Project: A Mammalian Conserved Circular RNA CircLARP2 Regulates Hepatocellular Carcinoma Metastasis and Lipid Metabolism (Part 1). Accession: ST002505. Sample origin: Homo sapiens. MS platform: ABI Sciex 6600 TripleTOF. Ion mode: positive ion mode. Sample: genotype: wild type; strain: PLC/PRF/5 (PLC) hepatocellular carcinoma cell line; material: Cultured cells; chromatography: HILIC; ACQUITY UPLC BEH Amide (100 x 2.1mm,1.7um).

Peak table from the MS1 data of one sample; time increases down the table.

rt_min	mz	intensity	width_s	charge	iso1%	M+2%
13.50	900.6804	1.7e6	7	-	-	-
13.52	648.6278	9.5e6	13	1	44	-
13.52	808.6613	7.1e6	6	1	60	-
13.52	688.6200	6.6e6	6	1	43	10
13.52	874.6648	3.2e6	9	1	46	-
13.52	274.2735	2.0e6	58	-	-	-
13.52	678.6495	1.9e6	7	-	-	-
13.53	832.2390	1.4e7	6	1	85	67
13.53	972.7398	6.1e6	11	1	64	-
13.55	918.6932	7.1e6	9	1	61	-
13.55	672.5672	3.2e6	6	1	56	15
13.55	1290.1998	3.2e6	5	1	104	40
13.55	679.6711	1.4e6	6	1	56	-
13.56	598.5910	1.1e7	7	1	44	-
13.56	806.6852	6.5e6	7	-	-	-
13.56	640.6217	2.3e6	8	1	46	-
13.56	575.5012	1.4e6	14	1	43	-
13.58	679.5599	1.6e6	15	1	53	-
13.59	669.5419	7.9e6	8	1	43	10
13.61	630.5786	2.0e7	6	1	41	10
13.61	847.6812	6.3e6	9	1	67	-
13.61	250.2525	4.2e6	10	1	16	-
13.61	824.6908	3.7e6	9	1	62	-
13.61	807.6887	3.3e6	8	1	25	-
13.61	732.5890	3.1e6	8	1	52	-
13.61	644.6325	3.0e6	7	1	45	-
13.61	802.5731	2.0e6	6	1	42	-
13.61	664.5864	1.9e6	7	1	46	-
13.61	814.6294	1.7e6	42	1	61	-
13.61	670.6095	1.7e6	12	1	42	-
13.61	685.5153	1.4e6	7	-	-	-
13.62	608.5967	1.1e7	6	1	49	10
13.62	780.5867	5.6e6	8	1	47	-
13.62	572.5758	4.3e6	6	1	40	-
13.62	646.6118	1.5e6	12	-	-	-
13.65	624.6280	2.2e7	7	1	43	11
13.65	618.6168	2.1e7	8	1	43	10
13.65	1000.7646	1.2e7	7	1	60	23
13.65	1022.7464	9.9e6	6	1	69	26
13.65	668.6541	8.7e6	7	1	49	11
13.65	658.6485	6.2e6	7	1	46	12
13.65	982.7540	5.7e6	7	1	61	21
13.65	836.6358	4.1e6	5	1	57	39
13.65	600.6072	2.7e6	7	1	45	-
13.65	601.5161	2.4e6	13	-	-	-
13.67	830.7086	9.1e6	7	1	51	15
13.67	642.6176	5.6e6	8	1	46	-
13.67	808.6199	3.9e6	7	1	58	-
13.67	682.6100	2.7e6	6	1	52	22
13.67	660.6275	2.0e6	7	1	47	-
13.67	620.5958	1.5e6	8	1	41	-
13.68	676.5499	1.9e7	7	1	50	14
13.68	669.4477	2.3e6	7	1	45	-
13.68	1283.9596	1.6e6	3	1	84	-
13.70	653.4742	1.9e7	7	1	47	9
13.70	1208.0011	3.5e6	4	1	61	29
13.70	1064.7180	2.5e6	5	1	53	-
13.70	1234.0168	2.0e6	4	1	90	-
13.70	1158.0586	2.0e6	5	1	68	-
13.71	803.7009	1.2e7	8	1	58	17
13.71	1012.7044	3.9e6	6	1	64	32
13.71	890.6980	2.1e6	7	1	58	-
13.71	1132.0422	1.5e6	4	1	91	-
13.72	577.5160	2.2e7	5	1	37	-
13.72	631.4921	1.8e7	6	1	43	10
13.72	1019.8061	7.0e6	6	1	63	22
13.72	657.5997	5.0e6	5	-	-	-
13.72	282.2786	4.4e6	6	-	-	-
13.72	1058.7018	2.8e6	5	-	-	-
13.72	1250.0104	2.5e6	4	-	-	-
13.72	555.5343	2.0e6	5	-	-	-
13.72	393.2263	1.9e6	6	1	29	-
13.72	772.6559	1.8e6	14	-	-	-
13.73	614.6225	1.9e7	6	1	48	10
13.73	650.6432	1.6e7	6	1	45	-
13.73	313.2731	1.3e7	6	1	18	-
13.73	634.6117	1.1e7	6	1	44	-
13.73	563.5389	4.9e6	5	1	55	-
13.73	537.5237	4.6e6	5	1	43	-
13.73	1174.0543	4.1e6	4	1	86	35
13.73	602.6217	2.8e6	6	1	50	-
13.73	262.2525	2.7e6	6	-	-	-
13.73	1075.8668	1.7e6	5	1	59	-
13.74	818.6618	1.2e7	8	1	52	-
13.74	341.3044	6.4e6	10	-	-	-
13.74	794.6844	6.1e6	6	1	55	-
13.74	645.5413	5.5e6	6	1	51	-
13.74	614.5722	5.2e6	6	-	-	-
13.74	812.6974	3.2e6	5	-	-	-
13.74	646.6488	1.8e6	7	-	-	-
13.76	892.6750	1.1e7	7	1	48	-
13.76	863.6954	9.3e6	6	1	48	-
13.76	784.6209	9.1e6	8	1	47	-
13.76	920.7080	8.1e6	8	1	58	-
13.76	1216.0627	7.1e6	4	1	69	31
13.76	1150.8194	5.5e6	5	1	58	-
13.76	1200.0671	2.9e6	5	1	88	-
13.76	914.1991	2.1e6	4	-	-	-
13.78	635.4988	3.8e6	6	1	34	-
13.78	874.6511	2.7e6	23	-	-	-
